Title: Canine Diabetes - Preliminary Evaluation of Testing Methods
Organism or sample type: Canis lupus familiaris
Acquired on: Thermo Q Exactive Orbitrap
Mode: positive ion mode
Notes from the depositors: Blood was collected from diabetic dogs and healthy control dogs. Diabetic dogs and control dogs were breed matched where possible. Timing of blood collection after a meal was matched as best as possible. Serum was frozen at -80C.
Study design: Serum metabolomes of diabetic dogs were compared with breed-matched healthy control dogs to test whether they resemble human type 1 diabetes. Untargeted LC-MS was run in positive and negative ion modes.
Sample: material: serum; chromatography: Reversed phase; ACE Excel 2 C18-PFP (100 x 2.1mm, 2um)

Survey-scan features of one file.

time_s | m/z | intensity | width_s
67 | 81.5206 | 9.6e5 | 11
67 | 319.1166 | 3.7e5 | 2
67 | 390.1894 | 3.7e5 | 2
67 | 146.0921 | 1.9e5 | 1
67 | 109.1011 | 1.9e5 | 11
67 | 100.0753 | 5.7e5 | 2
67 | 218.0102 | 4.0e5 | 3
67 | 148.0962 | 7.5e5 | 3
67 | 88.0870 | 2.4e5 | 2
68 | 109.5206 | 6.1e5 | 2
68 | 118.5255 | 3.2e5 | 3
68 | 321.1143 | 2.7e5 | 2
68 | 217.1178 | 1.1e6 | 2
68 | 205.0015 | 3.6e5 | 2
68 | 231.0969 | 2.4e5 | 2
68 | 121.0275 | 2.3e5 | 2
68 | 239.0996 | 2.0e5 | 2
68 | 143.0315 | 1.8e5 | 2
69 | 160.0964 | 1.2e6 | 2
69 | 126.9980 | 2.0e5 | 15
69 | 129.1020 | 1.2e6 | 2
69 | 126.0661 | 7.7e5 | 2
69 | 220.0923 | 3.6e5 | 2
69 | 135.9452 | 2.2e5 | 4
69 | 99.0031 | 1.9e5 | 4
69 | 148.0602 | 7.1e5 | 2
69 | 139.9820 | 6.6e5 | 20
69 | 130.0079 | 2.9e5 | 19
69 | 116.9662 | 2.7e5 | 19
69 | 120.0766 | 1.9e5 | 57
69 | 128.0817 | 7.3e5 | 2
70 | 153.0656 | 5.1e5 | 2
70 | 126.0522 | 3.8e5 | 2
70 | 242.1129 | 3.5e5 | 2
70 | 104.0706 | 9.6e5 | 3
70 | 176.1026 | 5.3e5 | 2
70 | 124.5257 | 3.0e5 | 2
71 | 133.0495 | 6.0e5 | 2
71 | 151.0598 | 1.0e6 | 2
71 | 128.0705 | 4.6e5 | 3
71 | 100.0392 | 3.7e5 | 25
71 | 173.0917 | 2.6e5 | 2
71 | 168.0863 | 1.8e5 | 2
71 | 149.0281 | 1.8e5 | 1
71 | 146.0811 | 8.6e5 | 2
71 | 142.0861 | 2.8e5 | 2
71 | 175.9943 | 2.1e5 | 4
71 | 140.0317 | 9.2e5 | 2
71 | 119.5193 | 4.3e5 | 3
71 | 188.0913 | 3.5e5 | 2
71 | 131.0273 | 3.4e5 | 3
72 | 76.0393 | 4.8e5 | 2
72 | 104.0220 | 2.8e5 | 4
72 | 92.0257 | 2.1e5 | 3
72 | 74.0235 | 1.4e6 | 2
72 | 170.0784 | 1.3e6 | 2
72 | 152.0017 | 9.0e5 | 4
72 | 255.1080 | 5.1e5 | 2
72 | 203.1133 | 3.9e5 | 1
72 | 174.0758 | 3.7e5 | 2
72 | 162.0757 | 2.1e5 | 2
72 | 251.0334 | 2.1e5 | 3
72 | 116.5283 | 2.1e5 | 3
72 | 128.9857 | 6.2e5 | 3
72 | 165.0067 | 5.6e5 | 4
72 | 225.0343 | 3.4e5 | 3
72 | 110.9752 | 2.9e5 | 4
72 | 237.0275 | 2.7e5 | 3
72 | 201.0066 | 2.6e5 | 3
72 | 106.5247 | 2.1e5 | 3
72 | 315.0181 | 8.9e5 | 3
72 | 153.0137 | 7.6e5 | 4
72 | 115.5301 | 7.4e5 | 4
72 | 146.9963 | 6.8e5 | 4
72 | 110.0123 | 6.5e5 | 3
72 | 155.0283 | 5.4e5 | 3
72 | 190.9633 | 4.2e5 | 3
72 | 219.0171 | 4.1e5 | 3
72 | 265.0224 | 3.5e5 | 3
72 | 152.0679 | 3.4e5 | 1
72 | 177.0241 | 3.0e5 | 4
72 | 159.0135 | 2.6e5 | 3
72 | 149.0815 | 2.1e5 | 1
72 | 100.5099 | 2.1e5 | 3
72 | 139.5309 | 1.0e6 | 3
72 | 176.0294 | 9.3e5 | 4
72 | 90.0550 | 6.7e5 | 2
72 | 98.9842 | 4.0e5 | 23
72 | 85.5096 | 3.6e5 | 4
72 | 187.1073 | 3.2e5 | 2
72 | 91.0390 | 2.7e5 | 2
72 | 185.9841 | 2.3e5 | 4
72 | 305.1319 | 2.3e5 | 1
72 | 194.0400 | 1.7e5 | 4
73 | 134.1174 | 1.0e6 | 2
73 | 143.0813 | 5.7e5 | 2
73 | 244.1107 | 4.2e5 | 1
73 | 128.5246 | 2.1e5 | 3
73 | 188.0226 | 1.3e6 | 4
73 | 219.0970 | 1.2e6 | 1
73 | 157.0735 | 9.9e5 | 1
73 | 132.1018 | 7.4e5 | 1
73 | 256.0921 | 6.3e5 | 1
73 | 212.1025 | 6.1e5 | 1
73 | 112.5257 | 5.3e5 | 3
73 | 240.0286 | 4.9e5 | 1
73 | 99.5122 | 4.1e5 | 3
73 | 311.0897 | 3.5e5 | 2
73 | 200.0400 | 3.4e5 | 2
73 | 126.5363 | 3.2e5 | 4
73 | 97.9913 | 2.7e5 | 5
73 | 275.0080 | 2.6e5 | 3
73 | 262.1277 | 2.5e5 | 2
73 | 181.0084 | 2.4e5 | 4
73 | 111.0202 | 2.3e5 | 3
73 | 171.0241 | 2.2e5 | 4
73 | 98.5120 | 1.2e6 | 4
73 | 113.9637 | 7.7e5 | 68
73 | 216.0175 | 5.8e5 | 4
73 | 124.0337 | 4.4e5 | 3
73 | 242.1604 | 3.8e5 | 2
73 | 242.9972 | 3.3e5 | 4
73 | 134.0810 | 7.2e5 | 2
74 | 102.0913 | 4.2e5 | 3
74 | 163.0474 | 2.9e5 | 2
74 | 179.0126 | 2.2e5 | 5
74 | 124.0392 | 1.3e6 | 2
74 | 170.9766 | 2.1e5 | 2
74 | 174.0338 | 1.7e5 | 5
74 | 144.1018 | 8.7e5 | 2
74 | 157.0968 | 1.8e5 | 2
74 | 88.0392 | 1.0e6 | 3
74 | 171.0761 | 5.3e5 | 3
74 | 202.0503 | 3.2e5 | 2
75 | 211.1048 | 3.0e5 | 2
75 | 139.0300 | 2.0e5 | 2
75 | 186.0982 | 5.7e5 | 2
75 | 159.0761 | 2.6e5 | 2
75 | 155.0812 | 6.5e5 | 2
75 | 212.1388 | 5.4e5 | 2
75 | 167.0370 | 5.0e5 | 2
76 | 200.1390 | 1.7e5 | 2
76 | 211.0684 | 8.7e5 | 2
76 | 172.0601 | 4.7e5 | 2
76 | 134.5337 | 3.9e5 | 2
76 | 143.5390 | 2.8e5 | 3
76 | 132.0311 | 2.6e5 | 2
76 | 130.0498 | 5.2e5 | 3
77 | 102.0338 | 1.1e6 | 17
77 | 148.0425 | 6.6e5 | 4
77 | 148.1329 | 9.2e5 | 3
77 | 259.0918 | 5.9e5 | 2
77 | 86.0600 | 8.5e5 | 6
77 | 115.0501 | 8.5e5 | 3
77 | 120.5363 | 2.3e5 | 2
77 | 162.9970 | 2.0e5 | 32
78 | 110.0600 | 3.6e5 | 3
78 | 100.0289 | 2.2e5 | 33
78 | 194.0478 | 4.3e5 | 3
78 | 167.0125 | 7.0e5 | 52
78 | 111.0552 | 3.3e5 | 3
78 | 202.0504 | 2.6e5 | 3
78 | 168.0992 | 1.8e5 | 3
79 | 139.0300 | 2.0e5 | 2
79 | 92.5223 | 2.6e5 | 50
79 | 145.0350 | 1.9e5 | 19
79 | 176.9715 | 1.8e5 | 59
79 | 120.0236 | 4.1e5 | 60
79 | 148.0601 | 2.6e5 | 3
79 | 82.5371 | 1.9e5 | 11
79 | 180.9894 | 1.8e5 | 57
80 | 148.0183 | 2.0e5 | 57
80 | 247.0918 | 7.2e5 | 3
81 | 172.5416 | 3.3e5 | 3
81 | 113.0345 | 8.6e5 | 3
81 | 146.0446 | 6.0e5 | 3
81 | 160.1078 | 2.6e5 | 3
82 | 129.0657 | 3.5e5 | 3
82 | 269.0737 | 3.3e5 | 3
83 | 139.9631 | 3.9e5 | 302
83 | 184.9851 | 5.9e5 | 313
83 | 188.0346 | 4.1e5 | 2
83 | 234.0101 | 3.8e5 | 2
83 | 123.0477 | 1.9e5 | 3
83 | 74.0233 | 1.9e5 | 2
83 | 170.0243 | 5.3e5 | 3
83 | 229.1176 | 2.0e5 | 3
83 | 108.5364 | 1.8e5 | 5
84 | 212.1023 | 2.2e5 | 3
84 | 209.0552 | 3.9e5 | 3
84 | 208.0939 | 3.0e5 | 2
84 | 183.0418 | 2.2e5 | 3
84 | 155.0446 | 1.7e5 | 3
85 | 162.5281 | 2.5e5 | 3
85 | 170.5145 | 2.1e5 | 3
85 | 136.0616 | 6.8e5 | 3
85 | 157.9736 | 2.3e5 | 80
85 | 176.0550 | 2.8e5 | 3
86 | 131.0450 | 3.6e5 | 3
86 | 174.0384 | 2.7e5 | 3
86 | 156.0628 | 7.3e5 | 3
87 | 150.0771 | 3.0e5 | 3
87 | 124.0967 | 2.7e5 | 3
87 | 107.0702 | 2.6e5 | 3
89 | 154.0973 | 2.4e5 | 3
90 | 159.0761 | 1.8e5 | 3
90 | 137.0265 | 1.1e6 | 3
90 | 119.0160 | 2.6e5 | 3
90 | 159.0084 | 2.4e5 | 2
90 | 131.0338 | 1.9e5 | 3
90 | 202.1069 | 1.8e5 | 7
91 | 112.0868 | 3.0e5 | 2
91 | 293.0761 | 3.1e5 | 2
92 | 83.0604 | 1.2e6 | 5
92 | 124.0505 | 9.9e5 | 3
92 | 569.1805 | 8.5e5 | 3
92 | 143.0580 | 1.8e5 | 3
92 | 320.1079 | 1.7e5 | 3
92 | 358.0549 | 4.0e5 | 3
92 | 296.0843 | 1.3e6 | 4
92 | 413.1631 | 3.0e5 | 4
92 | 111.0391 | 2.6e5 | 6
92 | 100.0327 | 3.8e5 | 57
92 | 162.0071 | 2.9e5 | 63
92 | 108.5363 | 2.0e5 | 4
93 | 517.1883 | 3.9e5 | 2
93 | 539.1701 | 2.5e5 | 2
93 | 217.1291 | 1.8e5 | 3
93 | 169.0604 | 9.7e5 | 4
93 | 124.0630 | 9.2e5 | 3
94 | 266.0739 | 2.0e5 | 3
94 | 259.1283 | 1.8e5 | 4
95 | 167.0924 | 9.0e5 | 3
97 | 161.9689 | 1.8e5 | 75
97 | 111.0916 | 2.0e5 | 3
97 | 131.0338 | 4.3e5 | 4
97 | 123.5178 | 1.9e5 | 4
98 | 269.1238 | 2.4e5 | 3
98 | 97.0284 | 3.2e5 | 53
99 | 118.0498 | 2.6e5 | 4
99 | 158.1287 | 1.9e5 | 3
100 | 155.0813 | 3.0e5 | 3
100 | 146.1173 | 2.3e5 | 4
101 | 83.0216 | 2.4e5 | 12
101 | 172.0399 | 4.5e5 | 4
102 | 150.0581 | 7.9e5 | 5
102 | 162.0758 | 1.1e6 | 4
102 | 120.0655 | 2.3e5 | 4
102 | 130.0337 | 2.3e5 | 3
104 | 144.5411 | 7.5e5 | 3
104 | 163.0598 | 3.0e5 | 13
104 | 293.0536 | 2.3e5 | 3
104 | 156.0653 | 1.9e5 | 4
104 | 439.1779 | 1.8e5 | 2
105 | 226.1280 | 1.2e6 | 3
105 | 145.0492 | 6.8e5 | 4
105 | 209.1015 | 2.7e5 | 3
105 | 309.0260 | 1.8e5 | 3
105 | 148.0966 | 1.1e6 | 3
105 | 258.1078 | 3.3e5 | 3
106 | 208.0633 | 7.5e5 | 3
106 | 114.0662 | 4.3e5 | 32
106 | 146.0416 | 3.1e5 | 4
106 | 230.0452 | 3.1e5 | 2
106 | 190.0819 | 3.1e5 | 3
106 | 259.0918 | 7.2e5 | 2
106 | 84.0443 | 5.9e5 | 4
106 | 270.9997 | 3.5e5 | 3
106 | 114.0206 | 2.6e5 | 4
106 | 143.5390 | 6.7e5 | 4
106 | 100.0231 | 4.9e5 | 4
106 | 232.0123 | 3.8e5 | 4
106 | 178.5415 | 3.8e5 | 2
107 | 229.9741 | 5.5e5 | 4
107 | 123.0259 | 5.5e5 | 4
107 | 109.0284 | 4.9e5 | 4
107 | 120.5363 | 4.4e5 | 4
107 | 226.0792 | 1.2e6 | 3
107 | 111.5311 | 5.4e5 | 4
107 | 214.0018 | 3.4e5 | 4
107 | 125.5285 | 2.8e5 | 4
107 | 135.0356 | 2.7e5 | 3
107 | 429.1697 | 2.0e5 | 2
107 | 145.1332 | 2.8e5 | 4
108 | 142.0389 | 3.4e5 | 5
108 | 151.0444 | 2.8e5 | 3
109 | 200.0913 | 1.2e6 | 4
109 | 129.0547 | 2.9e5 | 57
110 | 110.0601 | 1.8e5 | 4
110 | 138.0523 | 2.6e5 | 4
111 | 115.0284 | 3.4e5 | 4
111 | 150.0544 | 3.3e5 | 3
112 | 210.0603 | 5.6e5 | 4
112 | 215.0156 | 2.7e5 | 4
112 | 145.5126 | 4.4e5 | 4
112 | 147.0285 | 2.6e5 | 3
112 | 129.0180 | 4.6e5 | 4
112 | 175.0233 | 1.8e5 | 4
113 | 147.0761 | 2.9e5 | 3
115 | 175.1074 | 2.3e5 | 3
117 | 109.0760 | 3.3e5 | 4
117 | 128.0705 | 1.3e6 | 4
117 | 138.0427 | 5.7e5 | 3
117 | 175.0017 | 2.9e5 | 7
117 | 126.5237 | 2.1e5 | 3
117 | 220.9976 | 1.9e5 | 3
117 | 183.0509 | 1.8e5 | 3
118 | 273.0836 | 4.1e5 | 2
119 | 152.0704 | 6.6e5 | 3
119 | 121.0283 | 5.4e5 | 4
119 | 109.5204 | 1.1e6 | 4
119 | 186.9910 | 2.7e5 | 4
119 | 103.0389 | 9.0e5 | 5
119 | 197.9844 | 4.6e5 | 4
119 | 100.5151 | 3.5e5 | 4
119 | 115.0066 | 2.0e5 | 4
119 | 125.0208 | 4.5e5 | 4
119 | 112.0231 | 2.3e5 | 4
121 | 131.0814 | 5.1e5 | 4
121 | 139.0752 | 1.7e5 | 76
122 | 161.0240 | 4.7e5 | 3
122 | 156.0690 | 1.8e5 | 3
122 | 121.0318 | 1.8e5 | 3
124 | 226.0816 | 1.8e5 | 3
125 | 113.0309 | 7.4e5 | 4
125 | 122.0362 | 9.5e5 | 3
125 | 133.0332 | 4.9e5 | 2
125 | 127.0365 | 4.3e5 | 3
125 | 130.0862 | 1.9e5 | 5
125 | 189.0066 | 1.0e6 | 4
125 | 204.9790 | 8.7e5 | 3
125 | 105.0546 | 6.6e5 | 3
125 | 207.0172 | 4.4e5 | 3
125 | 342.0599 | 1.9e5 | 4
125 | 537.1907 | 4.2e5 | 4
125 | 143.0580 | 3.4e5 | 4
125 | 110.5282 | 2.8e5 | 3
126 | 280.0897 | 9.9e5 | 4
128 | 485.1983 | 1.1e6 | 2
128 | 182.0300 | 2.3e5 | 3
129 | 455.1877 | 1.3e6 | 2
129 | 138.0522 | 6.3e5 | 3
129 | 142.0857 | 4.6e5 | 3
129 | 98.0599 | 2.6e5 | 3
130 | 477.1694 | 4.9e5 | 2
130 | 250.0790 | 1.3e6 | 3
130 | 224.0583 | 2.3e5 | 4
130 | 147.0506 | 2.3e5 | 3
130 | 203.1384 | 3.1e5 | 4
130 | 100.0392 | 2.3e5 | 1
131 | 90.0549 | 5.3e5 | 5
131 | 169.0332 | 4.8e5 | 2
131 | 133.0991 | 1.3e6 | 3
131 | 154.0469 | 8.7e5 | 4
131 | 127.0385 | 2.6e5 | 12
131 | 79.5195 | 1.9e5 | 18
131 | 216.0538 | 4.0e5 | 4
131 | 110.0086 | 1.9e5 | 279
132 | 263.1958 | 1.9e5 | 2
132 | 152.0315 | 4.1e5 | 4
132 | 83.0603 | 9.6e5 | 12
132 | 176.0656 | 1.9e5 | 4
132 | 242.0813 | 8.9e5 | 4
133 | 208.0637 | 1.8e5 | 4
133 | 100.0392 | 2.5e5 | 20
133 | 146.0809 | 4.4e5 | 5
133 | 84.0443 | 2.1e5 | 16
133 | 88.0392 | 2.0e5 | 7
134 | 221.0915 | 6.2e5 | 3
134 | 160.1330 | 5.5e5 | 5
135 | 117.5178 | 8.2e5 | 3
135 | 129.0258 | 4.4e5 | 3
135 | 174.9911 | 2.9e5 | 3
135 | 141.0155 | 2.0e5 | 3
135 | 213.9791 | 1.8e5 | 3
135 | 120.0204 | 6.9e5 | 3
135 | 108.5125 | 6.5e5 | 3
135 | 119.0338 | 3.0e5 | 3
135 | 202.9857 | 2.0e5 | 4
136 | 487.1777 | 2.6e5 | 2
136 | 140.0229 | 5.2e5 | 3
136 | 84.0808 | 2.5e5 | 5
137 | 266.0740 | 6.5e5 | 4
137 | 113.0708 | 2.7e5 | 5
138 | 101.5229 | 9.8e5 | 4
138 | 204.9790 | 9.2e5 | 4
138 | 176.0514 | 6.5e5 | 2
138 | 153.0631 | 3.0e5 | 4
138 | 167.0291 | 2.4e5 | 4
138 | 230.0330 | 1.7e5 | 4
138 | 144.5411 | 1.2e6 | 3
138 | 105.0546 | 8.8e5 | 3
138 | 149.0183 | 3.9e5 | 3
138 | 124.0279 | 3.2e5 | 3
138 | 142.0385 | 2.8e5 | 3
138 | 133.5349 | 2.6e5 | 3
138 | 247.0483 | 2.4e5 | 3
138 | 184.0278 | 2.3e5 | 4
138 | 293.0537 | 2.0e5 | 3
138 | 193.0284 | 1.9e5 | 4
